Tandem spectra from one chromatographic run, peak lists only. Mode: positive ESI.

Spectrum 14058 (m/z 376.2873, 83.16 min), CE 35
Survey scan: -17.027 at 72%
181.2162/8
209.1932/5
211.0702/8
317.1757/10
327.2349/16
341.2537/58
344.3664/6
345.0674/6
358.4353/100
359.2243/38

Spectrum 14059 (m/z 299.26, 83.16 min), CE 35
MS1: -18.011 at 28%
227.1068/3
228.1502/6
263.2834/4
281.1867/100

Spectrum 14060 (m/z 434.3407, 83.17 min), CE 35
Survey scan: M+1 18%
225.1411/33
226.2319/10
238.1165/100
239.1782/16
252.1831/14
281.2645/9
294.1851/9
357.1408/40
416.4259/7
417.1883/4

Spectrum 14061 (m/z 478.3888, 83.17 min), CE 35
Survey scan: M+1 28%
307.2834/15
321.3195/8
337.3874/88
349.2767/10
406.0942/11
419.4020/21
432.3695/9
436.2636/17
460.2906/100
461.3686/13

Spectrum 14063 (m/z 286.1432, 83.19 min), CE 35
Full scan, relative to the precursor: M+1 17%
135.0263/2
201.0077/100

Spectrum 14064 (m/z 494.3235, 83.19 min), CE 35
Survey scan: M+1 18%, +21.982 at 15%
184.0228/17
418.2286/2
476.3704/100

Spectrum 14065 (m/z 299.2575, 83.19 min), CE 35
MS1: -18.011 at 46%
199.0997/2
228.1407/6
263.1982/10
267.2704/2
281.1891/100

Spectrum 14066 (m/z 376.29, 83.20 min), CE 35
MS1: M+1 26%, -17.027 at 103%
256.2516/7
320.2391/14
327.0718/13
341.2532/100
344.0250/7
345.1683/14
357.4361/8
358.3044/47
359.0473/57
361.2761/26

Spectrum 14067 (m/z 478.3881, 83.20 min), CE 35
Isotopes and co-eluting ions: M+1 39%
198.2050/16
263.1189/9
321.3845/15
335.2789/45
339.3419/14
417.4547/20
419.3726/36
445.9596/31
446.8625/10
460.2840/100

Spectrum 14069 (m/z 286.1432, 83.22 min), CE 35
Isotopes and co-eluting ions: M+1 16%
135.0267/2
201.0154/100

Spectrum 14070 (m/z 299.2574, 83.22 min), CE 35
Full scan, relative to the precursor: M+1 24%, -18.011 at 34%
228.0801/5
253.0256/3
263.1454/7
281.1483/100

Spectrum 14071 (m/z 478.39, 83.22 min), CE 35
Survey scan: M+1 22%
165.1076/39
173.0124/36
277.1058/51
278.7282/14
321.2359/94
335.7476/55
343.1659/17
405.3138/38
460.1509/100

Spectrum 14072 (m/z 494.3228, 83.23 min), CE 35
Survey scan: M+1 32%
184.0524/19
465.7583/2
476.3269/100

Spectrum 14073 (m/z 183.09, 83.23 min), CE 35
128.9142/9
146.8952/46
164.9859/100

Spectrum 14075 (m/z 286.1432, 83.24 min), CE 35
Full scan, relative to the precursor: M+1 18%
135.0309/2
200.9886/100

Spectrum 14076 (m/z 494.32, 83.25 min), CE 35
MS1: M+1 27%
184.0816/16
450.7146/3
475.7585/3
476.4263/100
477.1146/3

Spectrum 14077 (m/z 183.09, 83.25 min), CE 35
128.9776/10
146.8552/43
164.9862/100

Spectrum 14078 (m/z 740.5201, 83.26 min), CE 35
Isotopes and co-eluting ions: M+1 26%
599.5500/100
722.4878/2

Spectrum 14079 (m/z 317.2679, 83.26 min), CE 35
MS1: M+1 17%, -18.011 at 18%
184.8745/11
258.9611/19
269.2584/22
274.7477/7
277.0210/12
282.1918/75
289.2773/13
300.1835/100
301.0593/15
303.1821/20

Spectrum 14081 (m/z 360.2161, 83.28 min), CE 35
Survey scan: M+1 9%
111.9348/19
134.9496/13
220.1716/6
233.0479/6
251.2976/9
257.3098/7
275.2094/20
310.9290/5
341.3326/30
342.2272/100

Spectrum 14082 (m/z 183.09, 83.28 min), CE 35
128.9298/9
141.9631/3
146.9007/36
164.9112/100

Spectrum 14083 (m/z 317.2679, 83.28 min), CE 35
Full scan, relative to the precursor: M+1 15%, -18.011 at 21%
152.9772/10
188.1789/13
223.1243/10
269.2036/11
275.0493/14
282.1893/29
300.1906/100
301.3245/21
304.3125/18
308.6847/17

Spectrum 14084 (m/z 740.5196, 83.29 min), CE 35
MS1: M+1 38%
599.5139/100
600.1391/2
627.3284/3
722.4103/3

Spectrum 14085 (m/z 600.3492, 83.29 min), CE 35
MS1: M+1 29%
438.3647/8
514.2704/6
515.2482/7
516.4214/87
540.3851/3
546.4522/11
564.2879/59
582.1781/100
583.2862/5
585.3958/3

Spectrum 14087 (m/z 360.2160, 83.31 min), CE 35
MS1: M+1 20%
111.9786/24
135.0222/13
220.1439/8
249.1244/7
251.2775/13
257.2139/7
275.2077/24
341.2451/31
342.2656/100
343.2054/5

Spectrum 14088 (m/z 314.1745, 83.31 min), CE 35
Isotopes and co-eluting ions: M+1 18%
140.1131/6
185.1235/12
187.1341/20
192.1015/11
201.0046/8
211.0747/15
229.0968/100
231.0366/6
295.8802/5
297.1827/10

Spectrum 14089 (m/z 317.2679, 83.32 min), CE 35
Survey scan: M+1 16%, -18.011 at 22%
126.8700/13
146.0526/9
157.1626/13
227.1488/11
262.2510/10
264.9095/15
269.1499/12
281.8858/20
290.2384/23
300.0976/100

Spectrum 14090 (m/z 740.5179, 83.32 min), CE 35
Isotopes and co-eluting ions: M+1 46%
599.5043/100
627.4756/3
722.6030/3

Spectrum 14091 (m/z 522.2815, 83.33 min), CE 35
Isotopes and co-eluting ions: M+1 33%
337.3813/100
503.5020/4
504.3132/14

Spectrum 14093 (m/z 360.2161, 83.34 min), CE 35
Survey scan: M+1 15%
111.8972/17
135.0295/14
177.0593/4
220.1915/12
257.0807/10
275.1424/22
331.2703/5
341.2746/16
342.2320/100
343.0875/8

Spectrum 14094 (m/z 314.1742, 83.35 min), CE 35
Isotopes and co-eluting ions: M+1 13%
185.0770/16
187.0081/20
192.0036/14
201.0936/7
211.0655/17
213.0266/5
229.0323/100
231.2362/10
296.0950/10
297.1382/8

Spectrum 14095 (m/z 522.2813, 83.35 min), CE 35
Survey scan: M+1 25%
337.2747/100
503.4229/2
504.3065/15

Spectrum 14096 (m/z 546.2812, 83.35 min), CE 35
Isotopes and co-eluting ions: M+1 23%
269.1920/6
361.2952/100
433.0009/2
441.3470/5
528.1916/17

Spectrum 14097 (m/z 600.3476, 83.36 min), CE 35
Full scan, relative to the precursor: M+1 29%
438.4636/6
487.2964/4
514.2822/5
515.7795/23
516.4734/61
540.5298/4
546.3038/11
563.8850/25
564.4859/45
582.2198/100

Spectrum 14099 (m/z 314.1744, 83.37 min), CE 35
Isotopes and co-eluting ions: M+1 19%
185.0845/15
187.1152/25
192.1810/18
201.1124/6
211.0967/26
213.2160/4
228.9878/100
231.0552/11
295.1723/5
296.1593/4

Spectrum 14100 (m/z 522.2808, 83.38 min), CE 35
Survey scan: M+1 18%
337.2883/100
503.7296/5
504.4194/15

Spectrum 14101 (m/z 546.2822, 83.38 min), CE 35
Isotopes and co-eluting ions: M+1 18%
361.3715/100
417.3365/2
441.5317/2
456.5002/4
472.2561/8
495.2454/4
528.3077/28
529.1097/2
529.7313/5
536.7253/3

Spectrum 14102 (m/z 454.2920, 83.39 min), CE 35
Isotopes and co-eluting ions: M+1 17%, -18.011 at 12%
313.2875/100
435.2447/2
436.2776/8

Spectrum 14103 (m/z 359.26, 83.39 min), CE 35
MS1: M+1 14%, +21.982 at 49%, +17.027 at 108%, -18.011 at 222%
220.0479/2
249.1694/17
251.2882/13
265.1635/17
275.1627/5
314.3031/9
323.0260/4
341.2592/100
342.1391/4
343.0345/3

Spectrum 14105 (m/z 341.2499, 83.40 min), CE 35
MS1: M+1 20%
305.3047/3
323.2487/100

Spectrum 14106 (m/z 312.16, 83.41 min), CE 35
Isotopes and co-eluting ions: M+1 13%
112.0065/4
227.0359/100

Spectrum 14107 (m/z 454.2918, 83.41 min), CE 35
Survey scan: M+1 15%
313.3389/100
436.2167/10

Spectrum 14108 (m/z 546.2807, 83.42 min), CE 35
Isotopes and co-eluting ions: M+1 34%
269.2261/6
328.2401/4
361.3757/100
441.3148/5
527.6245/6
528.4081/15

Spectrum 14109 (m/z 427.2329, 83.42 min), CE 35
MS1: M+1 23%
247.2355/2
265.1489/20
283.2598/15
284.2716/3
314.0907/47
367.2782/100
368.2355/25
395.2713/2
408.4501/12
409.2981/11

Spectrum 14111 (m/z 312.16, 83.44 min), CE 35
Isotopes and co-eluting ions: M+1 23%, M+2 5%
111.9286/5
227.0279/100

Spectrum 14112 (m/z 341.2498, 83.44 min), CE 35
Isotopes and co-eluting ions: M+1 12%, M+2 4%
146.9248/2
227.1629/2
247.2623/3
323.2594/100

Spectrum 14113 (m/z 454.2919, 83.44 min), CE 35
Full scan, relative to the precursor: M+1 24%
313.2899/100
436.2102/6

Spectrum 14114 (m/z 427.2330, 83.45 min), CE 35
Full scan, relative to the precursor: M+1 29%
265.1461/24
266.2350/3
283.2433/18
314.2603/65
341.0818/2
367.2976/100
368.3811/24
408.3801/6
409.4016/10

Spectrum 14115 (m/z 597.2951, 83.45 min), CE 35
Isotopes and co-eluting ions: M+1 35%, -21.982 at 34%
227.0971/23
286.2702/100
312.2761/88
457.4465/24
511.3170/21
526.1583/24
539.2475/19
555.9471/23
558.3841/19
579.4138/74

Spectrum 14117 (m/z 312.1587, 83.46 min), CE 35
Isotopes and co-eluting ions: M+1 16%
111.9136/5
227.0096/100

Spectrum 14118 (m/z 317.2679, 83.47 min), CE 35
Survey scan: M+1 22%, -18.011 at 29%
151.1443/7
189.0085/5
230.2102/4
232.1748/6
261.0344/9
271.1190/13
281.1882/37
289.0554/6
299.2135/100
302.1895/7

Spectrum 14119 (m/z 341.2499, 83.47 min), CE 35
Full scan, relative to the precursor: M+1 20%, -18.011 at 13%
135.0755/3
247.2593/5
305.3033/2
323.3148/100

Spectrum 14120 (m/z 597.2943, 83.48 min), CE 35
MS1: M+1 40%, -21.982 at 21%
286.2050/100
307.2355/7
312.3536/84
371.3990/9
443.3843/10
493.0517/8
556.3347/11
578.4797/11
579.4084/41
580.3024/7

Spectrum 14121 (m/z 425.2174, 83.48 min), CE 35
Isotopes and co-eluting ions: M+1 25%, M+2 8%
312.2640/82
406.2848/100
407.2988/32

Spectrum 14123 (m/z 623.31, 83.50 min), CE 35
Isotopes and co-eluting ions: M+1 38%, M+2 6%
184.0847/6
227.0703/24
311.1619/5
312.2767/100
355.2170/5
510.1628/10
520.1660/7
549.7050/4
604.7974/18
605.5321/16

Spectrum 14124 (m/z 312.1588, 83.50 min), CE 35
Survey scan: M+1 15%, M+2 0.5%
112.0021/7
227.0142/100
228.0213/96
295.1766/2

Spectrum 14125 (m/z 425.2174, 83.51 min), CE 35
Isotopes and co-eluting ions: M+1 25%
312.2300/100
406.2567/50
407.4172/20

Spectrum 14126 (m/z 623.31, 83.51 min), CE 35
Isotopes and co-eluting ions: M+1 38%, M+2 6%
227.1482/21
271.2314/5
312.1709/100
313.1617/16
314.0457/8
486.8246/8
549.4717/7
579.1075/5
597.9459/6
607.4059/19

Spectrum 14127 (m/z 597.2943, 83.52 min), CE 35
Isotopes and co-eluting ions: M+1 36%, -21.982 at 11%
201.1035/9
227.0445/24
286.2545/100
312.2518/60
525.4771/7
533.4006/11
556.2080/6
568.3292/18
578.6358/35
579.6870/8

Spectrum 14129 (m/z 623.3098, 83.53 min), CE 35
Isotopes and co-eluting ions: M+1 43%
183.9551/2
227.0931/16
312.1618/100
512.2391/2
562.6342/3
587.2658/3
590.6208/2
605.3730/3

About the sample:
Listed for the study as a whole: food metagenome, blank sample
Acquired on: LTQ-FT (Thermo Fisher Scientific)
Sample: organism: food metagenome; food: Pork sausage Vienna
Title: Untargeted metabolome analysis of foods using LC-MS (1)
